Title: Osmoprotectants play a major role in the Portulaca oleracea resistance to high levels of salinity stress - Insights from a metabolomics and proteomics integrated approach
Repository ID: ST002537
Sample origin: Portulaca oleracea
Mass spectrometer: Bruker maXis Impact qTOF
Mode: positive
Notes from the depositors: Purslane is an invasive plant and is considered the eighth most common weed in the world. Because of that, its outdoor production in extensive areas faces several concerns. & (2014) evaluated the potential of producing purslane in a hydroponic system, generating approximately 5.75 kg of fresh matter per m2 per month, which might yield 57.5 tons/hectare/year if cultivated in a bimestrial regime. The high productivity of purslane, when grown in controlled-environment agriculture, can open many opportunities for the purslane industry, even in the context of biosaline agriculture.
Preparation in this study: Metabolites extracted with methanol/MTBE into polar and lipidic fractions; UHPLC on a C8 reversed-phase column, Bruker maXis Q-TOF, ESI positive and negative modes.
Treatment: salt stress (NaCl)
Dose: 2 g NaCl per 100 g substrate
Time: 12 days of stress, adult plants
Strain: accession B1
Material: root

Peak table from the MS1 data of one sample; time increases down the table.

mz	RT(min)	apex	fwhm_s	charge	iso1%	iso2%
285.0	0.85	1.6e3	5	-	-	-
293.3	0.85	1.2e3	18	-	-	-
493.8	0.85	9.1e2	2	-	-	-
301.1	0.86	2.0e3	4	-	-	-
587.3	0.86	9.5e2	8	-	-	-
327.2	0.88	1.6e3	6	-	-	-
359.3	0.88	8.3e2	19	-	-	-
598.2	0.89	2.7e3	4	1	41	-
371.3	0.90	1.9e3	2	-	-	-
586.2	0.90	1.6e3	3	-	-	-
452.2	0.90	1.3e3	4	-	-	-
450.2	0.91	2.0e3	4	-	-	-
480.2	0.91	1.9e3	4	1	41	-
334.1	0.91	1.6e3	4	1	37	-
406.3	0.91	9.2e2	18	-	-	-
317.1	0.92	2.4e3	4	-	-	-
323.1	0.92	2.1e3	9	-	-	-
466.1	0.92	2.1e3	4	1	49	-
358.1	0.92	2.0e3	4	-	-	-
468.2	0.92	1.9e3	4	-	-	-
679.2	0.92	1.7e3	4	-	-	-
328.1	0.92	1.3e3	7	-	-	-
422.1	0.92	1.1e3	3	-	-	-
492.9	0.92	1.0e3	43	-	-	-
657.2	0.92	9.4e2	2	-	-	-
897.1	0.92	8.3e2	5	-	-	-
406.2	0.92	8.3e2	2	-	-	-
346.1	0.92	8.2e2	5	-	-	-
329.2	0.93	2.6e3	6	-	-	-
548.2	0.93	2.6e3	4	1	38	-
332.1	0.93	2.3e3	3	-	-	-
641.2	0.93	1.5e3	5	-	-	-
578.2	0.93	1.3e3	4	-	-	-
477.8	0.93	1.3e3	7	-	-	-
576.2	0.93	1.2e3	3	-	-	-
532.2	0.93	2.5e3	3	1	50	-
449.1	0.93	2.3e3	3	-	-	-
491.8	0.93	2.1e3	8	1	34	-
423.1	0.93	1.8e3	3	-	-	-
473.8	0.93	1.6e3	13	-	-	-
545.2	0.93	1.6e3	3	1	55	-
326.1	0.93	1.6e3	7	-	-	-
510.2	0.93	1.3e3	3	-	-	-
509.8	0.93	1.2e3	12	-	-	-
482.3	0.93	1.2e3	10	-	-	-
623.2	0.93	1.2e3	7	-	-	-
508.2	0.93	1.1e3	4	-	-	-
495.8	0.93	1.1e3	23	-	-	-
490.2	0.93	9.9e2	5	-	-	-
639.2	0.93	8.9e2	4	-	-	-
605.2	0.93	8.6e2	3	-	-	-
329.1	0.94	2.5e3	2	-	-	-
414.3	0.94	2.5e3	2	1	42	-
463.2	0.94	2.0e3	4	-	-	-
665.2	0.94	1.8e3	3	1	42	-
409.1	0.94	1.7e3	5	-	-	-
543.2	0.94	1.6e3	4	-	-	-
514.2	0.94	1.5e3	3	-	-	-
530.2	0.94	1.4e3	4	-	-	-
308.2	0.94	1.1e3	22	-	-	-
352.9	0.94	1.0e3	5	-	-	-
425.1	0.94	9.6e2	8	-	-	-
468.3	0.94	9.2e2	8	-	-	-
432.1	0.95	2.5e3	3	-	-	-
307.2	0.95	2.3e3	14	-	-	-
395.1	0.95	2.2e3	4	-	-	-
649.2	0.95	2.1e3	4	1	40	-
382.1	0.95	1.7e3	4	-	-	-
449.2	0.95	1.5e3	4	-	-	-
677.2	0.95	1.4e3	4	-	-	-
681.2	0.95	1.3e3	5	-	-	-
355.1	0.95	1.3e3	5	-	-	-
522.2	0.95	1.2e3	5	-	-	-
562.2	0.95	1.2e3	4	-	-	-
637.2	0.95	9.5e2	3	-	-	-
417.1	0.95	9.3e2	2	-	-	-
432.3	0.95	8.8e2	3	-	-	-
515.2	0.95	8.4e2	3	-	-	-
607.2	0.96	1.7e3	4	-	-	-
342.1	0.96	1.7e3	5	-	-	-
485.3	0.96	1.6e3	4	-	-	-
461.1	0.96	1.6e3	4	-	-	-
337.1	0.96	1.5e3	5	-	-	-
399.1	0.96	1.5e3	2	-	-	-
355.1	0.96	1.2e3	8	-	-	-
560.2	0.96	1.2e3	3	-	-	-
500.1	0.96	1.1e3	6	-	-	-
960.0	0.96	1.1e3	30	-	-	-
393.3	0.96	1.1e3	2	-	-	-
655.3	0.96	1.1e3	5	-	-	-
372.9	0.96	1.0e3	23	-	-	-
375.1	0.96	8.8e2	6	-	-	-
363.1	0.97	2.0e3	4	-	-	-
430.2	0.97	1.9e3	3	-	-	-
360.1	0.97	1.7e3	5	-	-	-
313.1	0.97	1.7e3	4	-	-	-
388.2	0.97	1.5e3	3	-	-	-
326.2	0.97	1.0e3	4	-	-	-
462.2	0.97	9.7e2	3	-	-	-
445.1	0.97	9.5e2	3	-	-	-
301.1	0.98	2.2e3	4	-	-	-
443.2	0.98	1.9e3	4	-	-	-
398.1	0.98	1.7e3	4	-	-	-
425.1	0.98	1.4e3	3	-	-	-
459.1	0.98	1.3e3	3	-	-	-
387.1	0.98	1.3e3	3	-	-	-
520.3	0.98	1.2e3	5	-	-	-
341.1	0.98	1.1e3	10	-	-	-
377.2	0.98	1.0e3	4	-	-	-
295.3	0.98	9.7e2	2	-	-	-
399.1	0.98	2.2e3	3	1	43	-
388.3	0.98	2.2e3	2	-	-	-
327.2	0.98	2.0e3	7	-	-	-
476.3	0.98	1.9e3	3	-	-	-
342.1	0.98	1.7e3	5	-	-	-
419.3	0.98	1.2e3	8	-	-	-
411.1	0.98	1.1e3	6	-	-	-
321.1	0.98	9.8e2	12	-	-	-
868.1	0.98	9.3e2	3	-	-	-
357.1	0.99	2.4e3	2	-	-	-
432.3	0.99	2.3e3	3	-	-	-
361.1	0.99	1.8e3	6	-	-	-
441.3	0.99	1.0e3	3	-	-	-
345.1	1.00	1.3e3	11	-	-	-
358.2	1.00	1.2e3	2	-	-	-
328.2	1.00	8.4e2	7	-	-	-
301.1	1.01	2.2e3	3	-	-	-
307.2	1.01	2.0e3	7	-	-	-
344.2	1.01	1.7e3	9	-	-	-
409.2	1.01	1.5e3	6	-	-	-
351.2	1.01	1.1e3	6	-	-	-
381.3	1.02	1.5e3	12	-	-	-
526.4	1.02	9.0e2	9	-	-	-
353.2	1.03	1.8e3	3	-	-	-
289.2	1.03	1.3e3	9	-	-	-
397.3	1.03	9.3e2	9	-	-	-
317.1	1.03	9.2e2	8	-	-	-
309.1	1.04	1.3e3	6	-	-	-
447.3	1.05	2.2e3	9	-	-	-
323.2	1.05	2.1e3	8	-	-	-
314.1	1.05	1.2e3	14	-	-	-
297.2	1.06	9.7e2	10	-	-	-
289.2	1.07	1.9e3	72	-	-	-
327.2	1.07	1.7e3	8	-	-	-
362.9	1.07	9.7e2	5	-	-	-
367.2	1.07	8.9e2	4	-	-	-
371.3	1.08	2.1e3	10	-	-	-
295.0	1.08	2.0e3	1	-	-	-
309.2	1.08	1.8e3	5	-	-	-
300.1	1.08	1.6e3	6	-	-	-
298.1	1.08	1.3e3	9	-	-	-
311.2	1.08	8.7e2	4	-	-	-
304.3	1.08	2.0e3	4	-	-	-
285.0	1.08	1.5e3	14	-	-	-
926.2	1.08	9.8e2	3	-	-	-
353.3	1.10	9.1e2	7	-	-	-
311.2	1.10	8.8e2	3	-	-	-
316.3	1.11	1.0e3	3	-	-	-
301.1	1.12	1.7e3	4	-	-	-
335.2	1.12	8.6e2	4	-	-	-
357.1	1.13	2.6e3	5	1	39	-
335.2	1.13	1.8e3	5	-	-	-
373.1	1.13	8.6e2	2	-	-	-
319.3	1.14	1.5e3	4	-	-	-
371.3	1.15	2.4e3	9	1	32	-
323.1	1.15	2.2e3	7	-	-	-
490.9	1.15	1.4e3	4	-	-	-
489.8	1.15	1.1e3	2	-	-	-
495.8	1.15	1.1e3	23	-	-	-
371.2	1.16	2.4e3	4	-	-	-
325.1	1.16	1.9e3	5	-	-	-
295.3	1.16	1.5e3	12	-	-	-
362.9	1.16	1.1e3	2	-	-	-
349.2	1.17	2.4e3	4	-	-	-
295.0	1.17	2.1e3	3	-	-	-
301.1	1.17	2.1e3	5	-	-	-
327.2	1.18	1.5e3	2	-	-	-
314.0	1.18	1.1e3	6	-	-	-
339.3	1.18	8.2e2	10	-	-	-
468.4	1.18	1.1e3	10	-	-	-
343.3	1.18	1.1e3	5	-	-	-
372.3	1.18	8.3e2	14	-	-	-
424.4	1.19	1.2e3	5	-	-	-
512.4	1.19	9.8e2	21	-	-	-
291.2	1.19	9.5e2	11	-	-	-
288.1	1.19	9.2e2	2	-	-	-
385.2	1.20	9.8e2	4	-	-	-
293.2	1.22	1.6e3	16	-	-	-
327.2	1.23	1.7e3	4	-	-	-
353.3	1.23	1.2e3	8	-	-	-
296.3	1.23	1.1e3	4	-	-	-
556.4	1.23	8.2e2	5	-	-	-
518.3	1.23	9.6e2	3	-	-	-
359.3	1.23	8.2e2	3	-	-	-
495.8	1.24	1.6e3	4	-	-	-
523.9	1.24	1.4e3	30	-	-	-
674.5	1.25	1.8e3	3	-	-	-
295.3	1.25	1.2e3	3	-	-	-
288.1	1.25	8.3e2	3	-	-	-
440.9	1.25	8.2e2	5	-	-	-
301.1	1.26	2.0e3	6	-	-	-
327.2	1.26	1.4e3	3	-	-	-
695.4	1.26	1.2e3	4	-	-	-
317.2	1.26	1.1e3	5	-	-	-
323.1	1.27	2.5e3	9	-	-	-
363.0	1.28	1.7e3	10	-	-	-
373.9	1.28	1.2e3	23	-	-	-
431.2	1.28	1.1e3	43	-	-	-
797.6	1.28	9.2e2	5	-	-	-
314.0	1.30	9.5e2	12	-	-	-
461.4	1.30	8.5e2	2	-	-	-
327.2	1.31	1.9e3	5	-	-	-
310.9	1.31	1.8e3	13	-	-	-
520.3	1.31	1.5e3	8	-	-	-
496.4	1.31	8.4e2	7	-	-	-
285.0	1.32	2.0e3	7	-	-	-
297.2	1.32	9.7e2	16	-	-	-
430.9	1.32	9.2e2	12	-	-	-
492.9	1.32	8.5e2	14	-	-	-
307.2	1.33	2.2e3	22	-	-	-
331.2	1.33	1.6e3	3	-	-	-
339.3	1.34	1.1e3	18	-	-	-
301.1	1.35	1.8e3	6	-	-	-
393.3	1.35	1.3e3	23	-	-	-
473.8	1.35	8.8e2	11	-	-	-
299.2	1.37	9.9e2	3	-	-	-
371.3	1.38	1.8e3	2	-	-	-
295.3	1.38	1.1e3	5	-	-	-
378.9	1.38	9.7e2	34	-	-	-
310.9	1.38	1.6e3	4	-	-	-
868.1	1.38	9.4e2	13	-	-	-
362.9	1.39	1.7e3	10	-	-	-
897.1	1.39	1.0e3	12	-	-	-
327.2	1.40	1.8e3	5	-	-	-
372.9	1.40	1.1e3	3	-	-	-
324.2	1.40	1.0e3	2	-	-	-
314.0	1.40	9.6e2	16	-	-	-
325.2	1.40	8.5e2	4	-	-	-
780.6	1.41	9.7e2	7	-	-	-
896.6	1.41	9.1e2	2	-	-	-
663.5	1.41	8.4e2	8	-	-	-
436.2	1.42	9.4e2	18	-	-	-
496.3	1.43	1.3e3	6	-	-	-
323.1	1.43	2.4e3	12	-	-	-
310.9	1.43	1.9e3	2	-	-	-
664.5	1.43	9.7e2	11	-	-	-
430.9	1.44	9.5e2	9	-	-	-
399.4	1.44	8.3e2	3	-	-	-
600.4	1.45	1.7e3	6	-	-	-
295.3	1.45	1.3e3	4	-	-	-
601.4	1.45	1.1e3	8	-	-	-
301.1	1.46	1.9e3	5	-	-	-
614.5	1.47	9.3e2	2	-	-	-
371.3	1.48	2.6e3	13	-	-	-
482.4	1.48	1.7e3	10	-	-	-
369.4	1.48	9.3e2	6	-	-	-
570.5	1.48	1.0e3	11	-	-	-
377.3	1.48	9.4e2	9	-	-	-
954.7	1.48	8.6e2	17	-	-	-
307.2	1.49	2.2e3	18	-	-	-
490.9	1.49	1.1e3	66	-	-	-
468.4	1.49	9.8e2	19	-	-	-
483.4	1.50	9.7e2	4	-	-	-
310.9	1.51	1.8e3	30	1	31	-
510.4	1.51	1.4e3	6	-	-	-
337.3	1.51	1.0e3	5	-	-	-
363.3	1.51	8.3e2	10	-	-	-
285.0	1.52	1.9e3	11	-	-	-
526.4	1.52	1.1e3	7	-	-	-
438.4	1.53	1.4e3	18	-	-	-
293.3	1.53	9.7e2	8	-	-	-
301.1	1.53	2.6e3	3	-	-	-
306.9	1.53	1.0e3	20	-	-	-
372.3	1.53	9.3e2	8	-	-	-
327.2	1.54	2.1e3	5	-	-	-
295.3	1.54	1.2e3	10	-	-	-
1012.7	1.54	8.8e2	9	-	-	-
315.2	1.55	1.2e3	7	-	-	-
406.3	1.55	1.0e3	17	-	-	-
407.3	1.55	8.6e2	4	-	-	-
664.9	1.55	8.4e2	2	-	-	-
855.6	1.56	8.7e2	4	-	-	-
308.2	1.56	8.4e2	18	-	-	-
377.3	1.57	1.2e3	11	-	-	-
301.1	1.58	2.1e3	8	-	-	-
518.4	1.58	1.4e3	4	-	-	-
285.0	1.58	1.8e3	3	-	-	-
959.9	1.58	1.1e3	23	-	-	-
781.1	1.58	9.2e2	10	-	-	-
339.3	1.58	9.0e2	9	-	-	-
574.5	1.59	1.4e3	6	1	59	-
362.9	1.59	1.2e3	3	-	-	-
369.2	1.59	1.1e3	5	-	-	-
313.3	1.61	1.5e3	5	-	-	-
320.2	1.62	2.1e3	4	-	-	-
486.3	1.62	1.4e3	71	-	-	-
331.3	1.62	1.3e3	7	-	-	-
362.9	1.63	1.7e3	4	-	-	-
324.2	1.63	9.3e2	16	-	-	-
371.3	1.64	2.5e3	5	-	-	-
323.1	1.64	2.4e3	7	-	-	-
460.4	1.64	1.5e3	7	1	43	-
315.2	1.64	8.7e2	11	-	-	-
287.1	1.65	1.9e3	6	-	-	-
379.3	1.65	1.4e3	6	-	-	-
360.3	1.65	1.0e3	6	-	-	-
601.4	1.65	9.6e2	4	-	-	-
474.4	1.66	1.6e3	5	1	42	-
955.6	1.67	1.7e3	5	1	75	-
330.2	1.67	9.2e2	5	-	-	-
1522.0	1.68	1.0e3	20	-	-	-
372.3	1.68	8.2e2	9	-	-	-
323.1	1.68	2.5e3	4	-	-	-
934.6	1.69	2.3e3	5	1	68	-
285.0	1.69	1.9e3	13	-	-	-
372.9	1.69	1.1e3	30	-	-	-
722.5	1.70	9.1e2	12	-	-	-
301.1	1.71	2.0e3	5	-	-	-
307.2	1.72	2.1e3	6	-	-	-
321.2	1.72	1.9e3	4	-	-	-
436.3	1.73	8.8e2	11	-	-	-
362.9	1.74	1.0e3	6	-	-	-
662.1	1.74	8.3e2	6	-	-	-
523.9	1.76	9.6e2	3	-	-	-
482.4	1.77	1.2e3	12	-	-	-
373.9	1.77	1.0e3	25	-	-	-
751.5	1.77	9.1e2	6	-	-	-
308.2	1.77	8.5e2	14	-	-	-
327.2	1.78	1.4e3	3	-	-	-
867.6	1.78	9.0e2	15	-	-	-
323.1	1.78	2.4e3	6	-	-	-
301.1	1.78	1.8e3	2	-	-	-
589.4	1.78	1.5e3	4	-	-	-
431.3	1.78	9.7e2	4	-	-	-
468.4	1.78	9.6e2	13	-	-	-
629.4	1.79	1.9e3	9	1	51	-
362.9	1.79	1.2e3	5	-	-	-
959.9	1.79	9.2e2	8	-	-	-
287.1	1.80	1.7e3	13	-	-	-
430.9	1.80	8.5e2	3	-	-	-
632.6	1.82	1.5e3	6	1	65	-
868.1	1.82	9.8e2	12	-	-	-
440.9	1.82	8.4e2	2	-	-	-
307.2	1.83	2.1e3	6	-	-	-
295.3	1.83	1.4e3	15	-	-	-
382.3	1.83	9.8e2	6	-	-	-
588.5	1.83	9.2e2	3	-	-	-
368.4	1.83	1.3e3	17	-	-	-
301.1	1.84	2.0e3	5	-	-	-
438.4	1.84	8.4e2	6	-	-	-
359.3	1.85	1.6e3	6	-	-	-
397.3	1.85	1.1e3	14	-	-	-
437.2	1.85	9.6e2	3	-	-	-
371.3	1.86	2.4e3	3	-	-	-
341.3	1.87	1.4e3	5	-	-	-
339.3	1.87	1.0e3	7	-	-	-
430.9	1.88	1.0e3	5	-	-	-
602.6	1.88	1.9e3	6	1	46	-
323.1	1.89	2.4e3	12	-	-	-
310.3	1.89	1.4e3	4	-	-	-
664.5	1.89	1.1e3	5	-	-	-
360.3	1.89	8.6e2	8	-	-	-
329.2	1.90	2.3e3	14	-	-	-
488.4	1.91	9.4e2	5	-	-	-
371.3	1.92	2.1e3	4	-	-	-
285.0	1.92	1.7e3	12	-	-	-
430.9	1.92	8.9e2	4	-	-	-
362.9	1.93	1.5e3	5	-	-	-
502.5	1.93	1.4e3	7	1	46	-
299.9	1.93	1.2e3	20	-	-	-
461.4	1.93	9.7e2	23	-	-	-
436.3	1.95	9.3e2	14	-	-	-
710.5	1.96	1.7e3	7	-	-	-
301.1	1.97	1.5e3	6	-	-	-
740.5	1.97	1.2e3	6	-	-	-
327.2	1.98	1.6e3	5	-	-	-
362.9	1.98	1.2e3	3	-	-	-
425.4	1.98	1.2e3	11	-	-	-
310.9	1.99	1.7e3	10	-	-	-
344.2	1.99	1.3e3	22	-	-	-
307.2	2.00	2.3e3	10	-	-	-
371.3	2.00	2.1e3	4	-	-	-
287.1	2.00	1.2e3	10	-	-	-
681.5	2.00	8.7e2	5	-	-	-
308.2	2.00	8.6e2	3	-	-	-
301.1	2.01	1.6e3	4	-	-	-
960.0	2.01	9.8e2	31	-	-	-
295.9	2.01	8.4e2	18	-	-	-
810.1	2.01	8.4e2	2	-	-	-
393.3	2.02	2.1e3	7	-	-	-
431.2	2.02	2.0e3	5	1	37	-
461.4	2.02	8.7e2	4	-	-	-
983.7	2.02	8.4e2	8	-	-	-
482.4	2.02	9.2e2	3	-	-	-
323.1	2.03	2.1e3	2	1	36	-
803.5	2.03	1.2e3	5	1	58	-
310.3	2.03	8.4e2	4	-	-	-
359.3	2.04	1.0e3	6	-	-	-
778.2	2.05	9.9e2	7	-	-	-
959.6	2.06	2.5e3	6	1	69	-
